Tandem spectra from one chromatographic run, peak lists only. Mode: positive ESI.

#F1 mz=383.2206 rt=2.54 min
(70.030, 1621); (86.064, 643); (110.042, 310); (116.042, 797); (120.053, 262); (127.059, 10000); (128.063, 811); (129.075, 313); (155.057, 9790); (156.060, 891); (169.111, 319); (183.128, 394); (215.120, 1558); (240.154, 450); (268.150, 314); (272.146, 357)

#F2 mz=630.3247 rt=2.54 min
(70.030, 1205); (120.053, 636); (129.075, 1111); (147.052, 1895); (155.057, 798); (169.111, 2191); (171.054, 813); (183.128, 2537); (197.109, 4028); (198.111, 667); (199.088, 1029); (211.125, 2773); (215.120, 718); (217.100, 5938); (218.103, 762); (227.085, 730); (240.118, 778); (244.113, 10000); (245.116, 1589); (292.189, 1088); (294.169, 1483); (310.201, 1517); (312.180, 4534); (313.183, 841); (318.154, 3103); (369.184, 796); (383.257, 853); (387.194, 792); (391.190, 917); (393.242, 1116); (411.253, 5015); (412.256, 1342); (528.300, 951); (627.370, 3013); (628.373, 1453); (630.324, 2172)

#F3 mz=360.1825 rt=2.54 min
(70.030, 7925); (71.033, 399); (84.048, 561); (86.027, 226); (86.063, 681); (98.029, 771); (103.024, 226); (110.042, 764); (115.058, 244); (116.042, 4731); (117.046, 310); (120.053, 8037); (121.056, 537); (126.027, 595); (127.060, 535); (129.075, 1072); (136.051, 207); (143.093, 229); (148.051, 282); (155.056, 528); (156.056, 516); (166.064, 539); (167.095, 251); (169.111, 359); (171.054, 238); (183.127, 446); (195.093, 257); (217.115, 9580); (218.118, 958); (245.112, 795); (247.095, 550); (263.124, 10000); (264.127, 1415); (360.182, 1027)

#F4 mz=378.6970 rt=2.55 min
(70.030, 2737); (84.048, 2893); (86.063, 712); (110.042, 8823); (111.045, 707); (120.053, 2057); (127.059, 1744); (129.076, 7974); (130.078, 666); (155.057, 2184); (156.053, 613); (166.039, 4360); (166.063, 635); (176.097, 1002); (178.112, 983); (184.087, 687); (209.073, 1908); (217.115, 633); (221.122, 895); (223.138, 2018); (224.157, 1128); (226.102, 1697); (234.107, 2583); (235.104, 1614); (244.113, 1395); (251.135, 3975); (252.151, 884); (263.124, 10000); (264.128, 1860); (322.166, 630); (336.158, 952); (339.193, 1326); (351.241, 756); (357.203, 630); (361.226, 599); (364.166, 991)

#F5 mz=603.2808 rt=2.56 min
(70.030, 1401); (86.027, 549); (86.064, 603); (115.058, 495); (120.053, 523); (127.060, 704); (129.076, 855); (130.023, 1477); (143.056, 624); (147.052, 5342); (148.054, 353); (155.058, 1061); (169.111, 343); (171.054, 3181); (172.057, 308); (183.128, 10000); (184.132, 1283); (189.066, 563); (211.125, 4495); (212.127, 801); (219.062, 2766); (226.102, 399); (229.047, 324); (242.098, 351); (242.133, 316); (244.113, 357); (247.059, 2344); (248.063, 307); (260.146, 2438); (261.149, 446); (326.161, 370); (339.192, 380); (344.118, 1676); (345.119, 349); (357.204, 6494); (358.207, 1572)

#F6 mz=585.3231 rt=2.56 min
(70.030, 1602); (86.027, 791); (86.063, 596); (101.040, 1400); (115.058, 1484); (120.053, 949); (127.060, 1050); (129.076, 952); (132.039, 710); (143.056, 771); (148.036, 1768); (155.058, 1365); (169.111, 2241); (171.054, 2104); (189.066, 1085); (197.109, 3147); (198.105, 2345); (214.137, 1182); (226.101, 10000); (227.104, 1470); (242.134, 916); (244.113, 844); (261.130, 658); (270.130, 589); (307.164, 985); (325.176, 2498); (326.178, 548); (339.193, 2654); (340.195, 573); (371.184, 1522); (389.196, 627); (438.266, 1223); (469.226, 1355); (486.252, 4756); (487.256, 1580); (585.323, 3679)

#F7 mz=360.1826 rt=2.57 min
(70.030, 7832); (71.033, 426); (84.048, 553); (86.064, 826); (98.029, 686); (103.024, 245); (110.042, 596); (115.058, 541); (116.042, 5723); (117.046, 314); (120.053, 8013); (121.056, 831); (126.028, 439); (127.060, 724); (129.076, 939); (136.052, 217); (143.092, 264); (148.051, 285); (155.058, 682); (156.057, 563); (166.065, 291); (167.096, 208); (169.112, 436); (183.070, 306); (183.129, 595); (186.101, 235); (216.072, 463); (217.115, 10000); (218.118, 1284); (226.138, 219); (230.123, 327); (245.113, 647); (247.094, 439); (263.125, 7681); (264.128, 865); (360.182, 688)

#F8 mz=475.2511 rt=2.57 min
(70.030, 2225); (72.046, 410); (86.028, 395); (86.064, 701); (98.029, 406); (115.058, 296); (116.042, 2654); (120.053, 274); (126.028, 396); (127.060, 498); (129.076, 638); (136.050, 5566); (137.053, 688); (143.056, 232); (143.093, 555); (155.058, 556); (157.110, 284); (169.111, 5469); (170.114, 682); (171.054, 516); (171.090, 357); (189.066, 1639); (197.109, 5620); (198.112, 837); (233.112, 10000); (234.115, 1901); (240.118, 285); (261.109, 4775); (262.111, 1008); (279.121, 3064); (280.124, 616); (360.183, 1144); (361.186, 365); (376.179, 1520); (377.181, 494); (475.250, 731)

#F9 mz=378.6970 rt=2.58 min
(70.030, 3032); (84.048, 3430); (86.064, 722); (110.042, 8887); (111.045, 612); (120.053, 1976); (129.075, 8970); (130.078, 599); (156.053, 832); (164.058, 683); (166.038, 4397); (166.063, 767); (176.096, 1183); (178.112, 1021); (198.104, 861); (209.073, 1245); (217.115, 558); (221.122, 1063); (223.138, 2021); (224.157, 795); (226.102, 1737); (234.107, 2463); (235.103, 1604); (244.114, 1453); (251.135, 4346); (252.139, 743); (263.124, 10000); (264.128, 1823); (279.132, 544); (322.166, 680); (336.157, 1047); (339.192, 1160); (351.240, 782); (357.204, 565); (361.225, 578); (364.164, 1074)

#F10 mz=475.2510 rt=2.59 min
(70.030, 2812); (72.046, 424); (86.027, 1029); (86.064, 1404); (98.029, 493); (115.058, 391); (116.042, 2798); (126.028, 442); (127.059, 524); (129.075, 797); (133.034, 375); (136.050, 5991); (137.053, 692); (143.056, 363); (143.093, 661); (155.058, 643); (157.111, 375); (169.111, 5132); (170.114, 739); (171.055, 591); (171.090, 633); (189.067, 4868); (190.069, 689); (197.109, 5776); (198.112, 919); (233.112, 10000); (234.115, 1937); (261.108, 4631); (262.111, 1062); (279.120, 3083); (280.124, 642); (360.182, 1118); (361.186, 348); (376.179, 1434); (377.182, 438); (475.250, 793)

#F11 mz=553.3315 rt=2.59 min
(70.030, 572); (127.059, 277); (130.023, 397); (147.052, 2162); (155.058, 284); (169.111, 396); (183.128, 1610); (184.132, 203); (197.109, 300); (211.126, 2598); (212.129, 402); (227.085, 651); (244.113, 10000); (245.116, 1479); (292.190, 223); (310.201, 385); (343.188, 300); (553.333, 993)

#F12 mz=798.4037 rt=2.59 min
(70.030, 781); (127.060, 1818); (132.039, 1210); (155.058, 3840); (171.054, 1092); (183.128, 2075); (189.066, 909); (226.101, 765); (240.154, 1161); (244.113, 1155); (268.151, 2070); (272.110, 869); (286.127, 756); (325.176, 971); (329.135, 820); (343.151, 740); (372.180, 1040); (383.185, 2042); (394.201, 1479); (400.176, 2349); (422.198, 1641); (440.208, 2869); (441.213, 726); (511.283, 2021); (521.267, 834); (539.280, 2424); (540.282, 873); (596.303, 1517); (639.347, 1647); (640.349, 762); (649.331, 1915); (650.332, 820); (667.342, 5269); (668.345, 2325); (795.410, 854); (798.403, 10000)

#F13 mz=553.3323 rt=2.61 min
(70.030, 779); (86.064, 320); (127.059, 255); (130.023, 466); (147.052, 2443); (155.058, 344); (169.111, 474); (181.076, 227); (183.128, 1998); (184.131, 249); (197.109, 349); (199.088, 301); (211.126, 2852); (212.129, 396); (227.085, 733); (244.113, 10000); (245.116, 1449); (246.124, 229); (292.190, 244); (294.168, 239); (310.201, 381); (312.180, 284); (343.188, 281); (444.240, 306); (553.332, 817)

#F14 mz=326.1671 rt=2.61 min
(70.030, 676); (84.048, 662); (103.024, 1063); (116.042, 1700); (120.053, 10000); (121.056, 800); (129.075, 4819); (130.078, 320); (136.050, 1689); (226.138, 2412); (227.140, 236); (247.129, 357); (274.141, 471); (279.120, 1086); (292.153, 412); (320.149, 834)

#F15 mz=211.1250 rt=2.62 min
(70.030, 2668); (86.064, 2051); (98.029, 2037); (110.031, 201); (111.998, 426); (114.063, 1038); (126.051, 288); (127.060, 419); (137.045, 449); (138.102, 4758); (139.105, 228); (153.041, 1390); (154.050, 10000); (155.055, 635); (155.130, 1591); (166.100, 257); (183.128, 2661); (194.097, 358); (211.125, 3440)

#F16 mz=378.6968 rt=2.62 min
(70.030, 3096); (84.048, 2781); (86.064, 1927); (110.042, 6968); (116.042, 753); (120.053, 2751); (127.059, 1089); (129.075, 10000); (130.079, 932); (136.050, 2269); (155.058, 1323); (156.053, 843); (166.038, 3359); (166.064, 1232); (176.096, 906); (178.112, 827); (183.129, 851); (198.105, 851); (209.072, 1361); (211.126, 733); (221.121, 1036); (223.136, 1897); (224.159, 859); (226.101, 1649); (234.108, 2595); (235.103, 1282); (243.072, 2349); (244.114, 1501); (251.135, 3044); (263.124, 7158); (264.128, 1420); (322.165, 903); (339.191, 1242); (351.240, 886); (364.166, 901); (377.138, 851)

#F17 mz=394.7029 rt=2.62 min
(70.029, 4363); (84.011, 4775); (84.047, 1500); (86.064, 8906); (102.024, 5918); (110.042, 1400); (112.058, 3467); (120.053, 3679); (127.059, 2166); (129.075, 4214); (130.023, 2145); (132.075, 8896); (136.049, 2747); (147.052, 1631); (155.058, 2312); (157.085, 1748); (169.111, 3481); (177.080, 1416); (183.128, 2195); (197.109, 6548); (199.088, 1884); (215.121, 1422); (226.102, 1462); (227.085, 2477); (229.137, 3245); (241.114, 9873); (243.117, 4465); (244.116, 2151); (258.141, 4287); (269.111, 5801); (286.138, 10000); (287.141, 1450); (354.206, 1609); (371.232, 9521); (372.234, 2125); (393.201, 3235)

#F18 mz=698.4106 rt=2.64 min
(70.030, 734); (143.093, 714); (155.058, 456); (171.090, 1077); (183.128, 4058); (184.132, 478); (199.088, 1054); (211.126, 5381); (212.128, 690); (215.121, 872); (217.100, 6514); (218.104, 748); (226.102, 445); (228.153, 390); (268.151, 2317); (269.154, 417); (294.169, 2120); (295.171, 381); (300.144, 587); (312.180, 10000); (313.183, 1962); (318.155, 4348); (319.158, 718); (365.210, 639); (381.242, 542); (383.221, 1759); (384.224, 370); (454.297, 473); (464.281, 366); (482.293, 2347); (483.296, 743); (486.251, 354); (510.289, 710); (528.300, 4846); (529.303, 1619); (698.409, 372)

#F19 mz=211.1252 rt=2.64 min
(70.030, 3528); (86.063, 2303); (98.029, 2072); (110.030, 243); (111.997, 344); (113.042, 278); (114.063, 1340); (126.052, 229); (127.059, 588); (137.045, 313); (138.102, 4419); (139.105, 209); (153.042, 1361); (154.049, 10000); (155.055, 715); (155.130, 1801); (166.100, 444); (183.128, 2529); (194.099, 403); (211.125, 3716)

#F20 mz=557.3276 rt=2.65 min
(70.030, 942); (86.064, 251); (120.053, 1470); (127.059, 305); (129.076, 253); (141.077, 2651); (155.058, 464); (169.075, 3884); (169.111, 269); (170.077, 267); (171.054, 221); (171.090, 285); (181.076, 389); (183.128, 413); (187.123, 291); (189.066, 215); (197.109, 227); (199.088, 486); (211.125, 371); (217.115, 893); (245.097, 10000); (246.101, 905); (254.135, 273); (294.168, 303); (298.143, 427); (312.180, 409); (316.154, 739); (392.173, 836); (444.239, 381); (489.231, 223); (557.326, 310)

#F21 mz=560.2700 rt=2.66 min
(70.030, 853); (120.053, 1423); (129.076, 203); (141.077, 2656); (142.080, 231); (155.058, 251); (169.075, 3728); (170.078, 404); (217.115, 807); (245.098, 10000); (246.101, 1417); (298.142, 413); (316.154, 707); (392.174, 848); (393.177, 239); (489.230, 215); (560.270, 753)

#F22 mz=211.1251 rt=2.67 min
(70.030, 7842); (71.034, 311); (72.009, 1744); (86.063, 1423); (96.049, 223); (98.028, 2437); (110.030, 616); (111.998, 380); (114.063, 4890); (125.044, 251); (126.051, 327); (127.059, 897); (137.046, 408); (138.102, 9106); (139.105, 330); (153.042, 1646); (154.050, 10000); (155.056, 555); (155.130, 1663); (166.100, 1902); (183.128, 3838); (184.130, 298); (194.097, 992); (211.126, 7407)

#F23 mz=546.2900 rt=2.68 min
(70.030, 1436); (72.046, 258); (86.027, 348); (86.064, 356); (110.042, 363); (115.058, 250); (116.042, 1440); (120.053, 468); (127.060, 1144); (128.044, 207); (129.075, 567); (136.050, 1511); (143.056, 372); (143.093, 1482); (145.072, 320); (155.057, 1092); (171.054, 793); (171.090, 680); (172.088, 205); (189.067, 305); (211.126, 311); (226.101, 591); (233.112, 10000); (234.115, 1819); (244.114, 226); (261.108, 4482); (262.112, 847); (268.151, 519); (279.120, 1678); (280.124, 287); (376.178, 1353); (377.182, 358)

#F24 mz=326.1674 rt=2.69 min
(70.030, 755); (84.048, 743); (103.024, 1064); (116.042, 1639); (120.053, 10000); (121.056, 813); (129.075, 4802); (130.079, 302); (136.050, 1680); (226.138, 2239); (227.140, 261); (247.129, 333); (274.141, 437); (279.120, 967); (292.152, 379); (320.150, 784)

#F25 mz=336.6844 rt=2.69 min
(70.030, 3701); (72.046, 648); (112.058, 845); (115.058, 887); (116.042, 10000); (117.045, 613); (120.053, 1281); (127.060, 2102); (152.057, 481); (155.057, 1934); (157.082, 790); (167.070, 720); (169.086, 1431); (172.086, 511); (174.106, 1259); (185.083, 1970); (194.109, 650); (197.083, 1335); (197.108, 1163); (214.112, 710); (217.116, 1522); (239.134, 9702); (240.137, 1240); (242.108, 4124); (243.112, 472); (256.162, 3254); (265.151, 1127); (274.141, 749); (279.132, 675); (283.174, 3459); (284.177, 485); (285.190, 3254); (286.193, 495); (296.159, 1698); (313.187, 4875); (314.189, 734)

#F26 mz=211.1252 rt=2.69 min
(70.029, 8823); (71.033, 217); (72.009, 2642); (86.063, 724); (93.997, 217); (96.048, 192); (98.029, 2368); (103.024, 302); (110.033, 359); (111.998, 409); (114.062, 6709); (115.065, 361); (120.052, 416); (121.057, 640); (125.042, 178); (127.059, 959); (137.045, 482); (138.102, 8833); (139.104, 657); (151.061, 191); (153.041, 1279); (154.050, 6846); (155.053, 403); (155.130, 1238); (166.099, 1816); (167.038, 564); (167.131, 275); (183.128, 3926); (184.130, 237); (185.050, 408); (194.096, 1201); (195.072, 1218); (209.111, 209); (211.125, 10000)

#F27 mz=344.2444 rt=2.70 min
(69.035, 284); (70.030, 1071); (86.064, 10000); (87.067, 607); (183.127, 389); (199.161, 3196); (200.164, 306); (229.138, 3132); (230.140, 237); (231.153, 970)

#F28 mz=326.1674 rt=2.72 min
(70.029, 1035); (84.048, 904); (93.038, 225); (103.024, 1160); (116.042, 1766); (120.053, 10000); (121.056, 852); (129.075, 4412); (130.079, 228); (136.050, 1586); (147.051, 241); (170.037, 223); (183.128, 282); (185.145, 270); (226.138, 1749); (227.142, 224); (244.113, 483); (247.127, 282); (274.141, 401); (279.120, 805); (292.154, 321); (320.148, 652)

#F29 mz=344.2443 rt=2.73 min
(69.035, 428); (70.030, 2424); (84.048, 400); (86.064, 10000); (87.067, 570); (98.029, 226); (110.041, 381); (120.053, 617); (129.076, 751); (132.076, 309); (183.128, 1357); (187.123, 702); (199.160, 2288); (211.126, 222); (229.137, 5093); (230.140, 308); (231.152, 784); (233.131, 206)

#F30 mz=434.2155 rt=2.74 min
(70.030, 2327); (84.011, 403); (84.048, 1242); (86.064, 419); (110.042, 5469); (111.045, 425); (116.042, 489); (120.053, 1681); (129.076, 5474); (130.079, 449); (141.077, 716); (166.038, 1197); (166.064, 703); (169.075, 775); (176.097, 1490); (181.040, 626); (207.131, 869); (217.116, 991); (221.122, 649); (223.137, 724); (226.102, 1262); (234.107, 693); (235.103, 743); (244.114, 729); (251.135, 1350); (263.124, 10000); (264.128, 1849); (289.145, 762); (337.140, 971); (351.241, 629); (355.152, 1093); (364.167, 431); (379.237, 359); (382.179, 530); (400.192, 472); (434.215, 1334)

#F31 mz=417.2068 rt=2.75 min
(70.030, 1614); (86.028, 276); (86.064, 220); (110.041, 228); (116.042, 1299); (120.053, 2109); (121.056, 246); (127.060, 10000); (128.063, 872); (143.056, 233); (155.058, 9424); (156.060, 863); (171.054, 291); (211.126, 2007); (217.116, 648); (263.125, 408); (274.141, 426); (302.141, 585)

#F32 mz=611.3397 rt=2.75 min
(70.030, 2335); (72.046, 901); (86.027, 979); (86.064, 2279); (115.058, 1027); (120.052, 1500); (127.060, 3799); (129.076, 2554); (143.056, 1368); (143.093, 1339); (155.058, 10000); (169.111, 1305); (171.054, 2365); (173.070, 1473); (183.128, 4463); (185.144, 1300); (189.066, 2101); (197.109, 1627); (199.089, 881); (211.125, 2771); (212.084, 2046); (213.105, 865); (213.140, 1093); (226.101, 1376); (240.155, 2754); (268.151, 5298); (269.153, 1019); (280.152, 1202); (284.112, 1062); (286.163, 3281); (308.149, 904); (325.177, 1233); (339.229, 2458); (367.224, 2212); (480.312, 995); (497.269, 919)

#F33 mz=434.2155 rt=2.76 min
(70.030, 2454); (84.011, 522); (84.048, 1373); (86.063, 457); (110.042, 5122); (111.045, 433); (116.042, 509); (120.053, 1677); (129.076, 5415); (130.079, 409); (141.077, 648); (156.053, 475); (166.038, 1193); (166.064, 690); (169.075, 844); (176.097, 1226); (207.132, 938); (217.116, 920); (221.122, 761); (223.137, 883); (226.101, 1261); (234.107, 738); (235.104, 798); (244.113, 911); (251.135, 1847); (263.124, 10000); (264.128, 1935); (289.145, 804); (337.141, 981); (351.241, 930); (355.152, 1434); (364.167, 494); (379.238, 565); (382.179, 543); (400.190, 497); (434.215, 1372)

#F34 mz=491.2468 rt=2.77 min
(70.030, 4719); (72.046, 634); (84.047, 503); (86.063, 1328); (98.030, 542); (102.024, 580); (116.042, 3396); (120.053, 851); (126.028, 649); (129.075, 891); (136.050, 7212); (137.053, 626); (159.068, 611); (166.064, 895); (169.111, 565); (181.076, 790); (183.128, 6553); (184.131, 771); (201.103, 1783); (209.073, 629); (211.125, 6577); (212.128, 678); (217.115, 681); (229.101, 565); (229.138, 755); (233.112, 10000); (234.114, 1400); (261.108, 4800); (262.111, 613); (263.124, 8760); (264.127, 1621); (279.120, 3374); (280.124, 525); (374.198, 1444); (376.179, 1625); (489.266, 951)

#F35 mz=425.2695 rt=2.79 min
(70.030, 3472); (71.033, 201); (72.045, 475); (86.064, 1364); (98.029, 770); (116.042, 2788); (117.046, 238); (120.053, 662); (126.027, 709); (127.059, 482); (129.075, 344); (147.088, 296); (155.058, 1703); (155.130, 273); (167.131, 212); (169.111, 10000); (170.114, 1154); (183.128, 8203); (184.131, 1141); (197.108, 4724); (198.112, 680); (211.125, 9634); (212.129, 1337); (215.121, 1654); (217.115, 1066); (240.155, 316); (244.149, 971); (245.113, 233); (252.119, 471); (282.203, 223); (310.200, 1460); (311.204, 305); (312.180, 859); (337.213, 797); (365.210, 275); (425.269, 473)

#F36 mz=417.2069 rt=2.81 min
(70.030, 5186); (84.011, 1627); (84.048, 1558); (86.027, 1370); (86.064, 3579); (102.026, 934); (110.042, 5039); (116.042, 2478); (120.052, 3875); (127.059, 10000); (128.063, 862); (129.076, 4155); (136.049, 767); (143.093, 2300); (155.058, 8662); (156.058, 1420); (166.038, 1052); (166.062, 1011); (171.090, 782); (173.069, 1727); (173.106, 2629); (176.095, 1039); (181.039, 1520); (183.129, 880); (197.108, 881); (199.124, 2659); (201.104, 803); (217.063, 1449); (217.115, 2107); (226.101, 1171); (235.101, 916); (244.114, 1052); (245.113, 922); (251.135, 775); (263.124, 3354); (264.127, 856)

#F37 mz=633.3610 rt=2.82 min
(70.030, 1276); (86.064, 2079); (101.040, 1016); (120.053, 472); (126.028, 470); (136.050, 450); (177.081, 853); (182.060, 1387); (183.128, 9614); (184.132, 1221); (205.078, 594); (211.126, 10000); (212.129, 1416); (228.154, 458); (242.134, 2150); (245.149, 508); (247.092, 1775); (292.117, 7500); (293.102, 6221); (294.105, 1107); (306.206, 696); (310.128, 5190); (311.131, 1017); (324.217, 1522); (339.193, 5498); (340.195, 1231); (341.245, 618); (423.217, 737); (452.281, 2150); (453.284, 696); (476.246, 511); (503.248, 731); (504.246, 487); (520.274, 4353); (521.276, 1560); (633.361, 6592)

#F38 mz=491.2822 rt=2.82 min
(70.030, 2063); (84.011, 239); (84.048, 267); (102.025, 220); (116.042, 2722); (120.053, 2169); (121.056, 203); (129.075, 1043); (136.050, 4924); (137.053, 555); (169.111, 824); (181.076, 224); (183.128, 431); (197.109, 512); (217.116, 590); (226.138, 1570); (227.085, 1606); (227.140, 213); (228.088, 222); (229.138, 10000); (230.141, 1750); (233.111, 232); (235.127, 1549); (236.130, 336); (245.112, 936); (261.109, 263); (274.141, 319); (292.153, 225); (303.163, 248); (320.150, 235); (326.160, 494); (355.203, 380); (361.214, 214); (371.200, 252); (373.215, 554); (389.210, 674)

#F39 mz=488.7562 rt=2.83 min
(70.030, 888); (116.042, 1466); (120.053, 845); (129.075, 309); (136.050, 1952); (169.111, 322); (183.128, 240); (197.109, 231); (217.116, 280); (226.138, 598); (227.086, 1076); (229.138, 10000); (230.141, 828); (235.127, 1415); (245.112, 464); (263.125, 259); (303.164, 218); (326.161, 334); (373.215, 296); (389.211, 303)

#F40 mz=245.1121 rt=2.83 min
(70.029, 1465); (98.029, 657); (103.024, 653); (105.040, 236); (111.997, 345); (120.053, 5195); (121.056, 328); (125.044, 292); (126.052, 446); (131.023, 341); (137.045, 342); (148.051, 415); (153.042, 1510); (154.050, 10000); (155.053, 641); (172.090, 1976); (217.115, 675); (245.112, 638)

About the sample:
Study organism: Skin microbe isolates
Mass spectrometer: impact HD
Run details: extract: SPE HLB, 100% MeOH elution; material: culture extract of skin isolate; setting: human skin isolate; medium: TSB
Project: Human Skin Microbiome Isolates
Accession: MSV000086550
